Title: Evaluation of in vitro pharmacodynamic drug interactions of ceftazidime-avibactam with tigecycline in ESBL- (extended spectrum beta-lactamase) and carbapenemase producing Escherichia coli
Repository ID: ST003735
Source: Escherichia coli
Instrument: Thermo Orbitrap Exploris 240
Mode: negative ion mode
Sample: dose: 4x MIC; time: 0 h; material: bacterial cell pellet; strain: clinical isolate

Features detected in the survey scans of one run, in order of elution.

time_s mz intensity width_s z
46 425.258 4.7e5 6 -
46 565.519 3.8e5 4 -
46 397.333 3.6e5 5 -
46 303.233 3.2e5 4 -
46 341.306 3.1e5 6 -
46 365.237 3.0e5 4 -
46 425.364 2.9e5 7 -
46 349.206 2.6e5 3 -
46 225.025 2.5e5 8 -
46 367.286 2.4e5 7 -
46 187.098 2.2e5 6 -
46 337.237 2.1e5 4 -
46 177.092 1.9e5 3 -
46 371.281 1.5e5 5 -
46 511.473 7.8e5 4 1
46 537.488 5.6e5 4 -
46 397.227 4.8e5 4 -
46 63.809 4.7e5 4 -
46 137.025 3.6e5 3 -
46 345.229 3.4e5 6 -
46 357.192 3.0e5 6 -
46 361.187 2.9e5 8 -
46 361.224 2.6e5 7 -
46 63.808 2.3e5 4 -
46 441.252 2.3e5 4 -
46 553.520 2.2e5 5 -
46 469.284 2.0e5 6 -
46 275.223 2.0e5 6 -
46 97.066 1.6e5 7 -
47 301.166 4.7e5 5 -
47 195.078 4.6e5 3 -
47 233.082 4.2e5 4 -
47 313.275 3.6e5 5 -
47 169.087 3.3e5 4 -
47 283.155 3.3e5 5 -
47 769.502 2.8e5 4 1
47 225.113 2.6e5 7 -
47 331.213 2.5e5 6 -
47 686.420 2.4e5 3 -
47 301.238 2.2e5 7 -
47 275.202 1.7e5 5 -
47 63.305 1.4e5 4 -
47 462.297 1.3e5 4 -
48 291.200 2.1e6 5 1
48 79.944 1.3e6 3 -
48 83.058 8.6e5 3 -
48 509.457 4.4e5 5 -
48 323.169 3.9e5 5 -
48 735.508 3.7e5 5 -
48 325.275 3.4e5 7 -
48 345.192 2.4e5 4 -
48 347.208 2.3e5 6 -
48 70.817 2.1e5 3 -
48 199.134 2.1e5 11 -
48 389.218 1.3e5 6 -
48 743.486 1.1e6 6 1
48 277.184 9.9e5 4 -
48 759.517 8.5e5 6 1
48 761.532 7.8e5 6 1
48 251.202 6.4e5 5 -
48 249.186 6.3e5 4 -
48 171.103 4.6e5 6 -
48 197.118 2.8e5 7 -
48 369.301 2.5e5 7 -
48 309.153 2.2e5 4 -
48 319.176 1.8e5 4 -
49 82.834 8.3e5 6 -
49 295.228 5.4e5 6 -
49 283.228 5.0e5 6 -
49 705.470 5.0e5 5 1
49 85.949 3.5e5 5 -
49 83.170 3.3e5 5 -
49 223.170 3.3e5 4 -
49 287.187 2.3e5 9 -
49 247.170 2.2e5 2 -
49 671.466 1.9e5 3 -
49 341.270 1.9e5 5 -
49 363.239 1.8e5 6 -
49 209.082 1.8e5 4 -
49 263.186 1.5e5 3 -
49 321.173 1.4e5 4 -
49 122.898 1.1e5 5 -
50 665.440 2.2e6 4 1
50 79.944 2.1e6 4 -
50 722.507 1.4e6 6 1
50 239.129 1.2e6 5 1
50 299.259 1.2e6 4 1
50 771.517 1.0e6 6 1
50 731.486 7.3e5 5 1
50 211.170 6.5e5 6 -
50 80.055 5.3e5 5 -
50 707.486 4.1e5 6 1
50 149.061 3.0e5 3 -
50 282.098 2.8e5 3 -
50 79.720 2.5e5 5 -
50 82.946 2.5e5 4 -
50 679.455 1.9e5 4 -
50 325.238 1.8e5 6 -
50 261.150 1.5e5 4 -
50 235.121 1.5e5 6 -
50 763.513 1.6e6 4 1
50 761.497 1.4e6 4 1
50 789.528 1.3e6 6 1
50 255.197 1.2e6 5 1
50 106.041 1.0e6 2 -
50 663.424 7.9e5 4 1
50 99.045 3.2e5 7 -
50 285.244 3.2e5 4 -
50 253.181 3.1e5 3 -
50 715.455 3.0e5 9 -
50 690.442 2.6e5 2 -
50 303.181 2.6e5 5 -
50 223.134 2.5e5 9 -
50 315.145 1.5e5 6 -
50 317.197 1.4e5 3 -
50 179.873 1.3e5 4 -
50 76.829 1.3e5 3 -
50 77.053 1.2e5 2 -
51 269.212 2.2e6 4 1
51 271.228 1.4e6 4 1
51 735.481 1.1e6 5 1
51 155.072 1.0e6 4 -
51 195.139 3.6e5 5 -
51 689.440 3.3e5 4 -
51 637.408 3.1e5 5 -
51 251.129 2.4e5 3 -
51 707.450 1.9e5 3 -
51 285.134 1.8e5 3 -
51 329.234 1.8e5 6 -
51 243.124 1.6e5 5 -
51 87.009 1.3e5 4 -
51 183.103 1.2e5 7 -
51 311.187 1.2e6 3 -
51 113.061 8.9e5 4 -
51 277.145 7.1e5 3 -
51 243.197 6.2e5 3 -
51 241.108 5.3e5 3 -
51 305.161 4.7e5 3 -
51 183.139 4.3e5 5 -
51 257.212 4.3e5 3 -
51 321.156 2.9e5 3 -
51 363.203 2.8e5 4 -
51 313.239 2.6e5 6 -
51 195.103 2.5e5 3 -
51 315.254 2.5e5 3 -
51 317.161 2.5e5 7 -
51 267.197 2.5e5 3 -
51 279.091 2.3e5 3 -
51 321.192 2.1e5 2 -
51 137.061 2.0e5 4 -
51 281.176 1.5e5 4 -
51 285.171 1.5e5 6 -
51 111.045 1.4e5 4 -
51 387.276 1.3e5 3 -
51 211.098 1.3e5 3 -
51 275.150 1.2e5 3 -
51 551.299 1.1e5 3 -
52 743.542 1.6e6 10 1
52 309.171 1.4e6 2 1
52 241.181 8.1e5 3 -
52 269.140 5.9e5 4 -
52 712.492 5.8e5 6 1
52 169.124 4.9e5 3 -
52 236.105 4.7e5 3 -
52 227.166 3.2e5 3 -
52 379.198 3.1e5 4 -
52 740.523 3.1e5 7 1
52 229.181 2.8e5 4 -
52 236.096 2.7e5 4 -
52 259.155 2.4e5 4 -
52 449.231 2.1e5 3 -
52 242.140 2.0e5 2 -
52 729.526 1.9e5 10 -
52 257.140 1.8e5 6 -
52 283.167 1.7e5 2 -
52 79.614 1.7e5 3 -
52 153.092 1.4e5 4 -
52 738.506 1.3e5 8 -
52 267.160 8.0e4 3 -
52 523.268 7.7e4 2 -
53 253.145 2.2e6 3 1
53 143.108 1.7e6 3 -
53 509.289 1.1e6 3 1
53 481.257 9.5e5 2 1
53 249.113 7.9e5 2 -
53 242.176 6.9e5 2 -
53 209.155 6.8e5 4 1
53 213.150 5.9e5 4 1
53 483.273 5.9e5 2 1
53 700.492 5.5e5 6 1
53 424.248 4.7e5 2 -
53 492.273 3.9e5 2 -
53 241.145 3.6e5 4 -
53 177.092 2.9e5 5 -
53 155.108 2.4e5 4 -
53 215.165 2.3e5 3 -
53 173.118 2.3e5 3 -
53 186.114 2.1e5 6 -
53 229.145 2.1e5 4 -
53 263.129 2.1e5 2 -
